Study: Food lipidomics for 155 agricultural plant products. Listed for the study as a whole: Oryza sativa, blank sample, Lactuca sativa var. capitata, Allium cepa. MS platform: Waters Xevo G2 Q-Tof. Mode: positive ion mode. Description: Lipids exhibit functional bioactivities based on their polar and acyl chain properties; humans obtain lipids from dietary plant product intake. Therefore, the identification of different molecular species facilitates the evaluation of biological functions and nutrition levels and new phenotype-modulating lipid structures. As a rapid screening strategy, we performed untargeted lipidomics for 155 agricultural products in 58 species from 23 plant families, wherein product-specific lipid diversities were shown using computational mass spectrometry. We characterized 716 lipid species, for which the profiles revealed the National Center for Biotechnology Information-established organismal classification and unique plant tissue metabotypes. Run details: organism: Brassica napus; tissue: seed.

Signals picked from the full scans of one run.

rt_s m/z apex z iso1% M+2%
544 931.7694 6.2e3 - - -
546 1032.9491 2.5e4 1 74 27
546 888.7995 9.1e3 1 59 24
546 825.7717 2.8e3 1 24 -
548 1026.9007 3.8e5 1 71 31
548 850.7814 8.5e4 1 61 20
548 1067.9280 2.6e4 1 87 38
548 678.6147 1.7e4 1 52 -
548 1054.9314 4.9e3 1 84 -
548 957.7894 4.7e3 1 84 -
548 891.8058 3.8e3 1 58 -
548 1041.9106 2.9e3 - - -
548 1032.8427 2.9e3 1 27 -
548 973.7599 1.9e3 - - -
550 952.8279 6.4e5 1 68 24
550 993.8551 2.5e4 1 72 28
550 1040.9211 2.3e3 - - -
552 876.7967 2.4e5 1 60 21
552 917.8275 1.3e4 1 54 19
552 1058.9620 1.1e4 1 79 33
552 881.7579 3.8e3 - - -
554 914.8143 2.9e4 1 62 21
554 917.8197 1.4e4 1 50 17
554 1019.8740 4.5e3 - - -
556 978.8428 8.6e4 1 69 26
556 940.8274 1.3e4 - - -
556 914.8088 1.3e4 - - -
558 902.8118 6.3e5 1 63 20
558 943.8396 3.3e4 1 66 19
558 903.7062 5.9e3 - - -
558 907.7723 5.7e3 1 74 -
558 838.7768 2.2e3 1 35 -
560 692.6287 2.6e4 1 51 13
560 1005.8667 2.2e3 - - -
562 1031.9347 9.4e3 - - -
562 966.8432 2.9e3 1 65 -
562 864.7980 2.6e3 - - -
562 949.7594 2.5e3 - - -
562 999.8715 2.1e3 - - -
562 994.8436 1.9e3 - - -
564 969.8544 4.9e4 1 74 26
564 890.8153 4.8e3 - - -
566 928.8276 1.4e6 1 63 20
566 1029.9189 1.4e4 - - -
566 1044.9104 3.9e3 - - -
566 929.3083 1.9e3 - - -
568 954.8430 1.7e6 1 65 22
568 955.7395 2.2e4 - - -
568 1056.9469 5.5e3 1 46 71
568 929.6947 5.3e3 - - -
568 1070.9333 4.2e3 1 60 31
568 928.6243 4.0e3 - - -
568 1060.9732 3.2e3 1 79 -
568 1043.7167 2.6e3 - - -
571 995.8698 5.5e4 1 75 27
571 1045.7130 2.7e3 - - -
571 1084.9404 2.3e3 - - -
573 916.8257 2.3e4 1 68 22
573 680.6301 1.7e4 1 52 -
573 959.7988 5.5e3 1 69 -
573 383.3651 4.0e3 - - -
575 980.8576 4.6e5 1 71 26
575 1054.9293 2.1e4 1 66 15
575 1021.8845 2.1e4 1 83 20
575 985.8531 2.8e3 - - -
575 852.7971 2.2e3 - - -
575 1097.9550 2.0e3 - - -
577 878.8105 5.9e4 1 72 23
577 1032.9388 3.5e3 1 19 -
577 920.8307 2.0e3 - - -
579 904.8273 4.4e5 1 62 20
579 945.8539 2.4e4 1 63 21
579 942.8412 2.1e4 1 69 -
579 919.8421 4.8e3 1 24 -
581 1006.8740 1.3e5 1 72 28
581 1047.9032 6.4e3 - - -
583 694.6450 2.2e4 1 61 -
583 968.8584 1.4e4 1 72 -
583 397.3806 6.3e3 - - -
583 936.7972 3.7e3 - - -
585 930.8420 1.9e6 1 63 20
585 971.8682 6.2e4 1 71 25
585 931.1782 1.2e4 - - -
585 932.9926 6.6e3 1 20 -
585 1046.9206 4.5e3 - - -
585 930.5694 3.1e3 - - -
585 1021.7228 3.0e3 - - -
585 1060.9445 2.7e3 1 64 45
587 930.6448 5.2e3 - - -
589 956.8578 1.9e6 1 66 22
589 997.8835 5.6e4 1 74 28
589 959.0192 7.8e3 - - -
589 1022.8643 2.5e3 - - -
589 1086.9531 1.9e3 - - -
591 962.8173 3.1e3 - - -
591 958.5777 2.3e3 - - -
591 1047.7283 2.2e3 1 62 -
594 918.8439 1.4e4 1 68 -
596 982.8732 3.2e6 1 68 24
596 1023.8995 8.9e4 1 74 29
596 985.0481 1.5e4 - - -
596 987.8702 1.4e4 - - -
596 983.1189 7.8e3 - - -
596 1098.9548 4.9e3 1 95 -
596 1071.7475 3.9e3 1 57 104
596 984.5717 2.7e3 - - -
596 1053.9208 2.1e3 1 59 -
598 983.7696 3.6e4 - - -
598 988.8599 2.2e3 - - -
598 1113.9682 2.0e3 - - -
600 944.8585 2.7e4 1 63 23
602 1008.8890 5.3e5 1 72 28
602 970.8720 2.5e4 1 74 -
602 1049.9185 2.0e4 - - -
602 1051.9248 6.0e3 1 52 -
602 1014.8556 3.5e3 - - -
602 1022.9063 2.0e3 - - -
606 906.8424 4.8e4 1 64 20
606 973.8859 4.4e4 1 69 22
606 937.8293 5.8e3 - - -
606 947.8692 4.5e3 1 41 -
606 933.5961 2.0e3 - - -
608 932.8578 1.3e6 1 63 20
611 958.8724 1.9e6 1 66 21
611 999.8990 5.4e4 1 77 27
611 996.8892 3.1e4 1 76 -
611 960.2761 9.4e3 1 51 -
611 972.8873 5.4e3 - - -
611 1074.9534 3.0e3 - - -
611 964.8341 2.7e3 1 37 -
611 960.1334 2.1e3 - - -
613 959.0360 7.2e3 - - -
617 984.8867 2.9e6 1 69 23
617 1025.9128 7.9e4 1 72 28
617 985.6754 4.4e3 - - -
617 1100.9666 4.3e3 - - -
617 1075.7576 3.8e3 1 71 -
619 989.9102 3.4e3 - - -
621 946.8717 1.0e4 1 75 -
624 1013.6264 1.8e4 - - -
624 1011.6112 1.6e4 - - -
626 1010.9037 4.3e6 1 77 28
626 1051.9297 9.9e4 1 78 31
626 1011.2915 9.4e4 - - -
626 1012.3315 6.3e4 - - -
626 1013.3646 4.4e4 - - -
626 1012.0662 3.9e4 - - -
626 1011.7940 3.4e4 - - -
626 1012.6049 1.8e4 2 184 -
626 1099.7713 6.0e3 1 52 104
626 1127.9846 5.1e3 - - -
626 1141.0013 3.4e3 1 85 -
629 1016.8657 4.2e3 - - -
629 1031.8319 2.2e3 - - -
631 998.9033 6.0e4 1 69 29
631 1036.9195 1.8e4 1 83 -
631 972.8883 1.2e4 1 81 -
631 1039.9331 4.3e3 1 58 25
635 960.8899 4.8e5 1 69 24
635 934.8754 3.1e4 1 69 23
635 1001.9167 1.8e4 1 72 18
635 991.8579 4.5e3 - - -
637 986.9053 2.6e6 1 68 24
637 1027.9310 6.8e4 1 74 29
637 988.3223 2.2e4 - - -
637 1024.9224 1.4e4 - - -
637 1103.9896 3.3e3 - - -
644 1012.9208 4.2e6 1 76 28
644 1053.9475 9.9e4 1 79 31
644 1013.3128 8.6e4 - - -
644 1014.3496 6.3e4 - - -
644 1015.3829 4.4e4 - - -
644 1014.0845 3.8e4 - - -
644 1013.6234 1.4e4 - - -
644 1016.4192 1.0e4 - - -
644 1016.1639 9.5e3 - - -
644 1056.9471 8.1e3 1 23 -
644 1013.5217 7.6e3 - - -
644 1101.7926 5.1e3 1 69 -
644 1104.7965 3.0e3 1 37 -
646 1013.2713 2.1e4 1 19 -
646 1013.6923 7.1e3 - - -
646 1014.1692 5.0e3 - - -
646 1129.0038 4.9e3 - - -
646 1013.4164 4.4e3 - - -
646 1143.0218 3.5e3 1 50 -
646 995.8927 2.6e3 1 62 -
648 1131.0191 2.1e3 - - -
649 1018.8858 3.8e3 - - -
649 1082.9644 2.9e3 1 71 -
652 974.9055 9.4e3 1 48 20
652 1018.8640 2.1e3 - - -
654 1038.9362 5.0e5 1 74 31
654 1000.9204 5.1e4 1 76 29
654 1079.9636 1.6e4 1 69 32
654 1052.9514 2.2e3 - - -
658 391.2814 4.9e3 1 26 -
660 1026.9362 3.8e4 1 78 -
661 1035.8569 2.2e3 - - -
661 1021.8837 1.9e3 - - -
